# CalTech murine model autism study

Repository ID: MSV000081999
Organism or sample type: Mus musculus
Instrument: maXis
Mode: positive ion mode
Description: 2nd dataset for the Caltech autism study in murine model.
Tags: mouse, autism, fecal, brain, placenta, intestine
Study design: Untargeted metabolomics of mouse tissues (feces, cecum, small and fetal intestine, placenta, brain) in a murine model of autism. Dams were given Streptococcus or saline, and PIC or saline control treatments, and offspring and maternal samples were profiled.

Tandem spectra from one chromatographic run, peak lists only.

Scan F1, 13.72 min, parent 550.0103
115.962 18
133.971 6
247.936 4
452.742 5
454.843 4
462.880 5
474.324 5
479.840 4
517.988 5
525.997 15
526.489 7
526.994 100
527.497 25
527.998 5
528.987 7
537.992 5
538.505 8
539.004 6

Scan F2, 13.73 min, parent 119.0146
76.934 21
78.013 9
84.011 7
88.979 13
89.957 7
90.902 9
92.899 8
94.943 17
96.010 13
106.031 14
108.016 100
110.987 13
112.978 6
113.964 40
116.045 10
119.016 14

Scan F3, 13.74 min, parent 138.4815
90.947 45
97.967 7
98.976 56
99.948 100
100.088 8
100.946 6
108.956 5
109.949 7
112.944 9
116.985 23
117.025 9
117.959 7
125.964 17
126.030 9
126.971 48
127.964 5
128.951 9
134.011 8

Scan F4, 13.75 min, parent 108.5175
77.001 8
77.998 44
82.997 2
85.978 3
86.007 25
86.027 3
87.004 100
88.951 2
89.014 3
90.945 3
95.010 5
96.009 37
97.086 3
98.016 4
98.939 3
99.018 4
99.947 8
105.015 3

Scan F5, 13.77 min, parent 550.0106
113.962 3
115.960 16
119.003 3
133.971 10
184.954 4
419.391 4
447.217 3
453.956 5
486.899 4
498.399 4
502.351 4
517.993 3
526.001 6
526.995 100
527.492 27
528.001 8
538.502 8
540.503 3

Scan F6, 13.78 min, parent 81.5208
76.511 12
76.993 14
78.000 17
79.019 100
79.267 8

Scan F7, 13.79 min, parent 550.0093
113.965 7
115.962 12
116.959 8
133.971 8
151.983 4
228.914 4
247.934 3
297.234 4
392.846 4
525.998 9
526.496 5
526.996 100
527.496 19
527.986 11
528.999 5
538.493 4
539.504 3
540.505 4

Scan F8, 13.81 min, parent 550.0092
115.960 12
133.970 8
183.912 4
229.919 3
252.839 3
266.891 3
330.963 3
412.281 3
470.960 3
525.994 6
526.500 6
526.993 100
527.498 24
527.990 11
528.504 5
529.486 3
536.990 6
538.504 5

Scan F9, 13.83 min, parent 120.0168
83.926 7
88.951 7
90.946 7
97.955 5
100.951 7
107.028 8
108.014 100
109.018 9
110.016 9
111.967 9
112.981 4
113.962 19
114.980 11
115.963 11
117.018 11
118.012 14

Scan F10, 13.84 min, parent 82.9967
77.998 100
79.520 50
80.036 22
81.018 24

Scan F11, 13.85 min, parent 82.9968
77.999 91
79.018 100
79.084 11
80.017 25
83.000 33

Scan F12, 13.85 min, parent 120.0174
88.943 8
90.942 8
96.009 8
96.945 8
97.010 8
97.951 4
99.010 35
107.991 7
108.014 100
109.020 12
111.969 27
112.981 40
113.964 40
117.009 7
120.018 7

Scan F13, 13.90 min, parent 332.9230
190.875 20
204.855 21
218.872 19
220.903 20
223.897 18
236.879 28
238.914 18
248.938 20
254.890 60
263.909 17
279.952 17
281.912 43
291.911 23
306.930 22
308.896 37
309.903 100
310.899 27
326.904 33

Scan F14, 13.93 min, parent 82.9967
78.000 70
78.036 100
78.210 91
79.521 67

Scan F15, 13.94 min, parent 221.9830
97.032 9
97.968 26
118.936 7
131.972 8
131.991 9
132.963 9
139.963 14
140.001 20
141.959 100
159.963 18
176.985 8
178.970 10
182.983 8
193.003 9
199.004 8
206.920 8
207.167 10
218.858 10

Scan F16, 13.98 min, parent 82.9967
78.000 100
80.482 22
80.535 76
80.988 96

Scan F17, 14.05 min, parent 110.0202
78.000 24
82.996 4
86.006 8
87.004 100
95.010 5
96.010 34
97.002 5
98.014 14
99.014 35
99.950 4
110.022 2

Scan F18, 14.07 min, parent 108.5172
77.002 4
77.998 27
82.995 3
86.006 12
87.005 100
88.954 3
89.011 3
90.902 2
90.947 2
95.011 8
96.008 25
98.949 2
99.947 9

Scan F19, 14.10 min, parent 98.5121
78.000 17
78.998 2
82.994 3
86.008 3
87.004 100
88.003 3
90.948 6
95.016 5
96.008 43
97.001 3

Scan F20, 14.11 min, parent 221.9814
126.970 9
128.956 17
132.969 14
140.003 28
140.961 8
141.958 100
149.014 8
157.962 10
158.971 11
159.967 48
175.025 9
178.977 22
182.980 9
197.927 13
198.952 10
198.977 17
200.883 10
216.996 12

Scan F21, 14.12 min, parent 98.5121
77.999 20
82.997 6
86.006 10
87.004 100
89.103 3
93.002 3
95.011 3
96.010 28
97.011 5

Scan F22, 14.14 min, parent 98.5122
77.000 3
77.091 3
77.999 22
82.998 9
87.004 100
90.949 5
91.948 2
92.003 4
95.012 3
96.009 62
97.010 10

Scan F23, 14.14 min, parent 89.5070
77.001 3
77.999 21
86.006 10
87.004 100

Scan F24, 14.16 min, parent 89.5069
77.999 14
82.995 9
86.006 11
87.004 100
88.007 2

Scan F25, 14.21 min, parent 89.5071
77.999 30
82.993 3
86.005 5
87.005 100

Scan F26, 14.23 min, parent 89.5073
77.001 3
77.999 29
82.996 2
86.008 9
87.004 100
88.003 7

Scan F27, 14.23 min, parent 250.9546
149.911 15
157.976 12
167.914 11
170.915 12
187.974 18
189.992 19
191.026 12
191.968 17
203.937 14
204.915 10
204.996 11
205.988 13
209.922 12
227.940 100
243.064 18
245.952 34
247.061 11
248.939 22

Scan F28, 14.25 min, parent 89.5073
78.001 18
86.004 8
87.005 100

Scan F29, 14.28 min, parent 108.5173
86.007 14
87.005 100
90.010 5
90.904 12
96.009 13
97.006 13
99.015 8
99.948 11

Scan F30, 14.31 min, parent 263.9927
135.956 16
146.996 15
157.970 17
158.962 18
160.982 17
163.018 14
173.956 15
175.974 38
176.994 14
185.960 16
193.991 24
203.969 30
205.019 20
208.969 16
209.978 15
220.904 21
221.983 100
250.905 15
